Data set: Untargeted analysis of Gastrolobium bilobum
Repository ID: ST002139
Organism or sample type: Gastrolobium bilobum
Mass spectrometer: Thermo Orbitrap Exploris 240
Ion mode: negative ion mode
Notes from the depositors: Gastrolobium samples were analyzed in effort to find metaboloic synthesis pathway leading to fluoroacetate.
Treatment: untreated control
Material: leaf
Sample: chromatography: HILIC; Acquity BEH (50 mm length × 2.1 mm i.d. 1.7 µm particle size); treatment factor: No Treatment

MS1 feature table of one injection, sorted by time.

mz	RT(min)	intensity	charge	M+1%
75.0087	3.42	1.4e5	-	-
162.8935	3.42	4.7e4	-	-
79.0176	3.42	4.5e4	-	-
318.9798	3.42	1.1e5	-	-
165.8945	3.44	5.0e4	-	-
171.9469	3.44	1.8e5	-	-
223.9086	3.44	7.1e4	-	-
194.9058	3.45	3.4e5	-	-
168.9894	3.45	6.5e4	-	-
66.0098	3.45	8.8e4	-	-
93.0079	3.45	4.2e5	-	-
195.9058	3.45	7.0e4	-	-
174.9263	3.45	5.1e4	-	-
355.1584	3.46	4.8e4	-	-
196.9019	3.46	4.5e4	-	-
101.9414	3.46	6.1e4	-	-
147.9270	3.46	5.5e4	-	-
213.8798	3.46	2.9e5	-	-
396.8912	3.47	6.6e4	-	-
145.9236	3.47	3.4e5	-	-
367.9065	3.47	6.5e4	-	-
317.8305	3.47	4.6e4	-	-
215.8767	3.48	1.3e5	-	-
177.9031	3.48	1.3e5	-	-
129.9364	3.48	1.8e5	-	-
273.8911	3.49	5.1e4	-	-
68.9958	3.49	1.0e5	-	-
328.9038	3.49	1.2e5	-	-
330.8991	3.49	5.1e4	-	-
93.0079	3.50	4.4e5	-	-
174.8871	3.50	6.3e4	-	-
167.8367	3.50	3.0e5	-	-
173.8288	3.50	5.8e4	-	-
252.9034	3.50	4.9e4	-	-
101.9337	3.50	4.8e5	-	-
171.8315	3.51	2.2e5	-	-
315.8334	3.51	5.0e4	-	-
169.8340	3.51	3.7e5	-	-
316.7391	3.51	1.2e5	-	-
318.7373	3.51	5.3e4	-	-
98.9391	3.53	2.4e5	-	-
184.9159	3.53	1.0e5	-	-
257.8192	3.53	1.7e5	-	-
68.9958	3.53	7.9e4	-	-
230.9013	3.54	4.8e4	-	-
90.9999	3.54	3.3e5	-	-
201.9061	3.54	2.3e5	-	-
227.0544	3.54	5.6e4	-	-
82.9719	3.54	4.7e4	-	-
93.0079	3.55	4.2e5	-	-
229.9010	3.55	2.2e5	-	-
119.9243	3.55	4.8e4	-	-
98.9391	3.56	2.9e5	-	-
80.0016	3.56	5.7e4	-	-
260.9163	3.56	1.6e5	-	-
192.8405	3.56	5.0e4	-	-
216.8804	3.56	1.5e5	-	-
259.8162	3.56	6.4e4	-	-
255.8222	3.56	1.7e5	-	-
218.8764	3.56	9.7e4	-	-
189.8615	3.56	5.9e4	-	-
245.8948	3.56	2.2e5	-	-
196.8532	3.56	1.4e5	-	-
277.9064	3.56	5.6e4	-	-
199.8050	3.57	7.4e4	-	-
226.9092	3.57	1.2e5	-	-
191.8579	3.57	5.1e4	-	-
98.9391	3.57	3.6e5	-	-
203.9367	3.57	4.4e4	-	-
198.8507	3.57	5.6e4	-	-
182.9002	3.57	4.7e4	-	-
256.8463	3.58	1.0e5	-	-
185.9112	3.58	8.0e4	-	-
286.8410	3.58	5.1e4	-	-
100.9287	3.58	4.8e4	-	-
194.8557	3.59	1.5e5	-	-
195.8108	3.59	1.2e5	-	-
228.9046	3.59	5.5e4	-	-
197.8079	3.59	1.4e5	-	-
218.8490	3.59	6.6e4	-	-
98.9391	3.60	3.7e5	-	-
221.8746	3.61	6.7e4	-	-
221.9029	3.61	5.0e4	-	-
130.9397	3.62	6.7e4	-	-
80.0016	3.62	5.0e4	-	-
359.8451	3.62	4.9e4	-	-
102.9378	3.63	6.4e4	-	-
130.9395	3.63	6.7e4	-	-
366.7844	3.63	4.5e4	-	-
227.0551	3.64	5.9e4	-	-
302.8074	3.64	4.4e4	-	-
100.9287	3.65	5.6e4	-	-
200.8520	3.66	4.6e4	-	-
335.7693	3.67	5.4e4	-	-
208.8249	3.67	4.7e4	-	-
130.9397	3.67	8.6e4	-	-
68.9958	3.68	7.2e4	-	-
98.9391	3.69	4.3e5	-	-
233.9359	3.69	6.8e4	-	-
227.0600	3.70	6.1e4	-	-
200.8521	3.72	6.2e4	-	-
68.9958	3.72	8.2e4	-	-
130.9394	3.73	7.0e4	-	-
218.8492	3.73	1.1e5	-	-
364.8754	3.73	4.5e4	-	-
419.8547	3.73	4.7e4	-	-
203.0743	3.75	4.5e4	-	-
210.9164	3.75	4.5e4	-	-
80.0016	3.77	5.0e4	-	-
